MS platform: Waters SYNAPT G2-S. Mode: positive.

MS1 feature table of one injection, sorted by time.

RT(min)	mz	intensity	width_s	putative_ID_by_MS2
0.71	158.9641	6.6e4	17
0.77	203.0525	1.3e5	12
0.77	118.0863	4.8e4	17
0.77	144.1021	9.5e3	17
0.77	164.9299	6.5e3	21
0.91	158.1176	4.0e3	16
0.91	635.1371	2.4e3	15
0.98	236.9974	3.2e3	20
1.04	308.0887	4.0e3	28
1.04	136.9311	3.8e3	36
1.04	128.9859	2.2e3	16
1.04	290.1341	2.1e3	16
1.10	201.9557	1.8e4	20
1.10	307.0822	1.2e4	15
1.10	215.0159	1.1e4	20
1.10	130.0498	6.5e3	15
1.10	330.0721	4.8e3	25
1.10	613.1561	4.7e3	23
1.10	355.0724	4.3e3	15
1.10	136.0754	3.7e3	15
1.10	484.1141	3.6e3	15
1.10	298.5687	3.1e3	15
1.10	275.5672	3.0e3	15
1.10	173.9608	2.5e3	25
1.10	123.0441	2.4e3	15
1.18	333.0851	6.0e3	13
1.32	156.9807	3.6e3	28
1.65	160.0757	2.6e4	16	C10H10NO+
1.65	136.0619	2.1e4	13	C5H6N5+
1.65	268.1036	1.4e4	13
1.65	151.9223	2.9e3	51
1.78	155.0893	5.7e3	20
1.84	188.0707	6.4e4	16
1.84	146.0600	3.0e4	16
1.84	118.0651	1.3e4	16	C8H8N+
1.84	144.0809	1.0e4	16
1.84	143.0726	2.7e3	25
1.92	120.0807	2.4e5	15
1.92	261.1301	2.0e4	15
1.92	166.0861	1.8e4	15
1.92	173.0786	3.5e3	25
1.92	119.0693	2.4e3	20
1.98	189.0434	5.2e3	12
2.04	225.0726	3.2e3	12
2.12	157.0833	2.8e3	37
2.26	782.2777	8.1e3	17
2.26	114.0912	5.1e3	20
2.26	225.1095	3.3e3	20
2.32	621.3130	3.4e3	12
2.46	215.1253	7.8e3	17
2.60	481.2598	1.5e5	17
3.07	241.1045	2.3e4	28
3.40	100.9569	2.2e3	246
3.46	241.1046	8.0e4	12
3.46	239.0891	4.5e3	15
3.54	273.1669	4.8e3	16
3.59	229.1405	2.5e3	25
3.87	113.9638	8.0e3	314
4.14	575.1014	4.3e3	21
4.20	185.1147	5.1e3	16
4.28	722.7167	6.8e3	15
4.28	723.3858	4.4e3	23
4.33	179.0636	9.5e3	16
4.33	139.9879	3.3e3	254
4.39	255.1197	3.0e4	23
4.47	139.0068	9.8e3	20
4.47	171.1011	7.0e3	16
4.47	140.0680	5.1e3	16
4.47	413.2646	2.8e3	249
4.67	195.9119	7.0e3	105
4.67	237.1091	2.5e3	36
4.80	269.1348	2.2e3	16
5.21	268.9099	5.6e3	93
5.21	115.9643	2.2e3	246
5.33	190.9329	6.6e3	101
5.33	245.8941	3.1e3	93
5.33	208.9435	2.8e3	274
5.40	755.3664	9.8e3	16
5.40	755.6178	9.0e3	16
5.40	755.1153	4.3e3	16
5.46	167.9172	2.5e3	234
5.46	218.9280	2.4e3	96
5.54	137.9876	6.9e3	283
5.54	191.9401	2.6e3	298
5.54	130.9665	2.2e3	197
5.68	233.0786	4.5e3	15
5.79	755.3659	3.4e3	12
5.94	715.3670	9.6e3	38
6.22	849.4311	4.6e3	30
6.29	841.5978	2.9e4	16
6.29	841.6501	2.8e4	25
6.29	841.4301	2.7e4	25
6.29	797.3044	2.7e4	21
6.29	757.3882	2.3e4	25
6.29	847.6452	1.5e4	21
6.29	831.4284	9.7e3	21
6.29	847.6975	7.3e3	51
6.29	688.0307	6.5e3	25
6.37	791.1479	5.6e3	21
6.43	839.0166	1.2e4	12
6.43	838.8531	8.2e3	39
6.51	829.0465	8.2e3	42
6.66	848.0406	2.4e4	18
6.66	847.9791	2.3e4	25
6.66	823.1293	1.9e4	18
6.66	848.4672	1.5e4	21
6.66	848.1614	1.5e4	25
6.66	848.3537	1.4e4	30
6.66	848.6459	1.3e4	34
6.66	848.1937	1.3e4	21
6.66	823.2164	1.2e4	21
6.66	777.4852	1.1e4	18
6.66	839.0552	1.1e4	34
6.66	799.5475	1.1e4	26
6.66	823.2458	9.3e3	30
6.66	838.1112	9.3e3	38
6.66	822.5940	8.7e3	21
6.66	838.7802	8.4e3	16
6.66	801.0113	7.6e3	25
6.66	849.5286	7.3e3	25
6.66	849.7722	6.3e3	38
6.66	829.3333	5.9e3	38
6.66	826.6407	5.4e3	35
6.66	843.3525	4.9e3	30
6.66	777.5418	4.8e3	35
6.72	847.9245	1.6e4	21
6.72	847.8405	1.3e4	39
6.72	823.1571	1.2e4	21
6.72	673.2256	1.1e4	21
6.72	847.5241	9.1e3	30
6.72	847.7635	8.9e3	26
6.72	848.2264	8.0e3	26
6.72	799.5803	7.9e3	13
6.72	848.5472	7.9e3	21
6.72	848.3757	6.4e3	33
6.72	801.4124	6.3e3	33
6.72	847.6087	6.3e3	25
6.72	846.8408	6.0e3	25
6.72	847.3155	5.9e3	21
6.72	843.6487	5.9e3	26
6.72	823.6969	5.7e3	26
6.72	846.7746	5.6e3	21
6.72	814.4766	5.6e3	39
6.72	839.9203	5.1e3	18
6.72	825.1554	5.0e3	47
6.72	849.6916	4.9e3	51
6.72	825.9766	4.8e3	30
6.72	845.3108	4.3e3	25
6.72	848.9167	3.9e3	47
6.72	840.7693	3.2e3	25
6.78	843.8391	1.9e4	39
6.78	843.4462	1.1e4	30
6.78	842.1983	1.0e4	16
6.78	844.1058	9.4e3	18
6.78	849.8179	7.6e3	30
6.78	843.5301	7.4e3	26
6.78	842.9640	7.3e3	39
6.78	843.0416	7.3e3	26
6.78	843.9003	7.1e3	26
6.78	824.2303	6.9e3	38
6.78	823.0548	6.9e3	42
6.78	840.1710	5.7e3	33
6.78	848.5105	5.7e3	26
6.78	846.4831	5.4e3	30
6.78	826.9357	5.3e3	33
6.78	847.3914	4.9e3	21
6.78	806.5557	4.7e3	47
6.93	824.3767	4.5e3	42
6.93	113.9637	3.8e3	50
7.07	847.0142	3.4e3	26
7.15	261.1091	1.8e4	17
7.21	137.9876	2.3e3	43
7.36	440.2646	2.6e3	22
7.42	288.2890	4.3e5	12	C17H38NO2+
7.42	462.2654	9.9e4	17
7.42	480.2756	3.4e4	17
7.42	538.2779	2.9e4	21
7.42	560.2599	1.4e4	17
7.42	554.2446	1.3e4	24
7.42	498.2858	1.2e4	21
7.42	337.2514	9.8e3	24
7.42	572.2157	5.1e3	21
7.42	520.2673	4.6e3	21
7.42	413.2648	3.4e3	38
7.42	280.1089	3.3e3	17
7.42	250.6101	3.0e3	21
7.42	319.2411	2.8e3	21
7.42	574.2114	2.8e3	17
7.42	502.2572	2.3e3	21
7.50	557.3361	5.5e3	13
7.50	579.3514	4.5e3	13
7.76	616.1732	9.4e3	29
7.76	229.1413	3.0e3	16
7.84	345.0854	5.4e3	21
7.90	652.8994	2.9e3	26
7.99	542.3317	1.3e4	26
7.99	564.3439	1.1e4	17
7.99	586.3574	8.5e3	29
7.99	608.3699	7.2e3	22
7.99	491.2941	4.6e3	26
7.99	550.3218	4.1e3	33
7.99	505.9672	3.8e3	38
8.05	476.2929	1.9e4	26
8.05	637.3916	1.9e4	17
8.05	520.3180	1.6e4	26
8.05	498.3053	1.6e4	26
8.05	659.4030	1.3e4	12
8.05	681.4180	1.0e4	17
8.05	139.9879	6.9e3	151
8.05	703.4303	4.6e3	26
8.05	476.6155	4.6e3	42
8.05	461.9415	4.1e3	26
8.05	506.2936	2.6e3	24
8.13	593.3629	3.0e4	24
8.13	615.3788	2.1e4	21
8.13	510.6387	1.1e4	38
8.13	841.5450	7.2e3	12
8.13	754.9633	7.0e3	42
8.13	525.3147	6.8e3	21
8.13	540.3242	5.1e3	17
8.13	601.3566	4.5e3	26
8.13	623.3682	4.1e3	12
8.13	554.9989	3.6e3	33
8.13	632.7132	3.0e3	47
8.13	569.6712	2.8e3	43
8.19	527.3273	4.1e4	12
8.19	549.3374	3.7e4	34
8.19	571.3529	3.5e4	21
8.19	688.4260	2.4e4	12
8.19	710.4387	1.3e4	26
8.19	466.6136	1.1e4	26
8.19	481.2889	1.1e4	21
8.19	732.4515	9.6e3	21
8.19	495.9641	8.5e3	16
8.19	574.0111	7.8e3	25
8.19	579.3404	7.5e3	21
8.19	557.3287	5.5e3	21
8.19	589.0214	5.4e3	16
8.19	603.3610	5.2e3	38
8.19	100.9568	4.5e3	143
8.19	707.9605	4.2e3	26
8.19	618.3712	2.9e3	34
8.19	674.9062	2.8e3	41
8.25	622.3861	4.9e4	17
8.25	644.3996	4.6e4	21
8.25	505.3137	3.8e4	21
8.25	483.3011	3.7e4	12
8.25	666.4122	2.9e4	24
8.25	529.9866	1.7e4	12
8.25	544.6616	1.5e4	21
8.25	783.4860	1.1e4	21
8.25	641.9219	1.1e4	24
8.25	559.3371	9.9e3	26
8.25	663.9356	9.2e3	24
8.25	709.4676	8.5e3	16
8.25	805.9994	5.1e3	24
8.25	115.9641	3.4e3	132
8.33	578.3609	6.7e4	14
8.33	600.3735	5.3e4	26
8.33	518.3226	4.1e4	17
8.33	717.4469	3.3e4	21
8.33	461.2876	2.6e4	14
8.33	500.6356	2.1e4	21
8.33	739.4599	2.0e4	21
8.33	485.9604	2.0e4	21
8.33	608.3630	1.7e4	14
8.33	515.3123	1.6e4	26
8.33	578.6851	1.5e4	26
8.33	761.4735	1.1e4	21
8.33	608.0338	8.2e3	24
8.33	611.3927	7.3e3	21
8.33	630.3793	6.9e3	38
8.33	589.3829	6.3e3	26
8.33	608.8680	5.3e3	45
8.33	622.7098	5.2e3	38
8.33	671.4111	3.9e3	26
8.33	259.1700	3.7e3	42
8.33	141.9833	3.0e3	132
8.33	598.6867	2.1e3	38
8.39	534.3349	7.2e4	25
8.39	556.3479	6.3e4	25
8.39	673.4208	5.9e4	21
8.39	695.4332	4.1e4	25
8.39	534.6583	2.4e4	21
8.39	549.6676	2.0e4	25
8.39	471.2858	1.9e4	17
8.39	564.0089	1.7e4	21
8.39	670.9423	1.4e4	25
8.39	790.4931	1.4e4	21
8.39	681.4095	1.2e4	14
8.39	692.9554	1.2e4	25
8.39	640.4143	1.2e4	21
8.39	812.5093	1.1e4	21
8.39	662.4311	9.3e3	25
8.39	642.3897	7.3e3	30
8.39	656.7334	5.5e3	21
8.39	562.3544	5.4e3	37
8.39	554.6622	4.9e3	43
8.39	683.4161	3.7e3	52
8.39	704.4214	3.0e3	17
8.48	607.3812	8.7e4	17
8.48	629.3946	8.0e4	17
8.48	651.4072	5.9e4	22
8.48	746.4676	3.5e4	22
8.48	494.3218	3.4e4	12
8.48	519.9829	2.5e4	17
8.48	768.4819	2.4e4	22
8.48	626.9171	2.0e4	14
8.48	583.3562	2.0e4	17
8.48	598.3660	1.6e4	14
8.48	637.3819	1.6e4	17
8.48	612.7076	1.2e4	26
8.48	627.3836	8.6e3	22
8.48	735.4745	7.2e3	30
8.48	766.5020	7.1e3	21
8.48	676.4129	5.7e3	35
8.48	588.6830	4.6e3	38
8.48	589.3508	4.0e3	21
8.48	690.7577	3.1e3	51
8.48	189.1484	2.6e3	55
8.54	569.3411	3.2e5	21
8.54	585.3687	8.5e4	26
8.54	702.4415	5.9e4	21
8.54	724.4550	4.4e4	21
8.54	568.6808	2.3e4	21
8.54	490.6324	2.3e4	22
8.54	554.0058	2.2e4	17
8.54	699.9639	1.8e4	26
8.54	476.2911	1.7e4	26
8.54	550.3284	1.6e4	17
8.54	819.5145	1.6e4	12
8.54	841.5273	1.3e4	26
8.54	722.4768	1.1e4	26
8.54	713.4607	8.6e3	17
8.54	632.0545	8.2e3	25
8.54	646.7310	8.0e3	47
8.54	661.4021	6.4e3	17
8.54	594.3566	5.3e3	42
8.54	537.6778	3.6e3	25
8.54	619.4016	2.7e3	44
8.54	281.1834	2.6e3	38
8.62	520.3377	5.0e6	16	LPC 18:2, C26H50NO7P [M+H]+
8.62	542.3194	6.5e5	16	C26H50NO7P [M+Na]+
8.62	544.3364	2.2e5	16
8.62	658.4150	7.0e4	12
8.62	563.3554	5.8e4	21
8.62	680.4278	4.8e4	16
8.62	775.4880	3.2e4	12
8.62	655.9369	2.3e4	12
8.62	797.5007	2.1e4	12
8.62	647.4232	1.4e4	12
8.62	539.3303	1.4e4	21
8.62	617.3776	9.0e3	39
8.62	795.5224	7.3e3	25
8.62	601.0496	4.9e3	25
8.62	805.4913	4.5e3	51
8.62	689.4183	4.4e3	21
8.62	571.8439	4.3e3	26
8.62	785.4826	3.6e3	51
8.62	203.1641	3.2e3	60
8.62	829.5109	2.9e3	30
8.62	621.3843	2.7e3	42
8.62	710.1056	2.6e3	42
8.68	614.3892	9.8e4	12
8.68	636.4022	9.3e4	26
8.68	731.4620	4.8e4	17
8.68	541.3425	4.7e4	17
8.68	753.4751	4.0e4	26
8.68	509.9795	3.1e4	26
8.68	573.3532	2.9e4	12
8.68	633.9240	2.4e4	12
8.68	524.6552	2.3e4	12
8.68	588.0274	2.2e4	21
8.68	611.9111	2.2e4	12
8.68	728.9830	1.6e4	26
8.68	644.3905	1.5e4	26
8.68	602.7032	1.3e4	12
8.68	651.7335	9.2e3	34
8.68	667.4059	8.1e3	25
8.68	623.3794	7.9e3	17
8.68	666.0755	6.1e3	47
8.68	586.7093	6.0e3	21
8.68	593.6890	5.4e3	16
8.68	549.8311	5.0e3	25
8.68	145.1224	4.9e3	72
8.68	681.0838	4.8e3	56
8.68	664.4254	4.8e3	47
8.68	589.3609	3.9e3	39
8.68	609.3793	3.3e3	60
8.68	657.3969	3.1e3	47
8.68	640.3962	3.0e3	35
8.68	103.0753	2.9e3	55
8.68	237.1576	2.5e3	39
8.75	592.3760	9.8e4	25
8.75	687.4360	7.5e4	12
8.75	709.4489	6.3e4	21
8.75	544.0022	3.1e4	25
8.75	684.9579	2.1e4	12
8.75	804.5092	2.1e4	12
8.75	706.9711	1.8e4	12
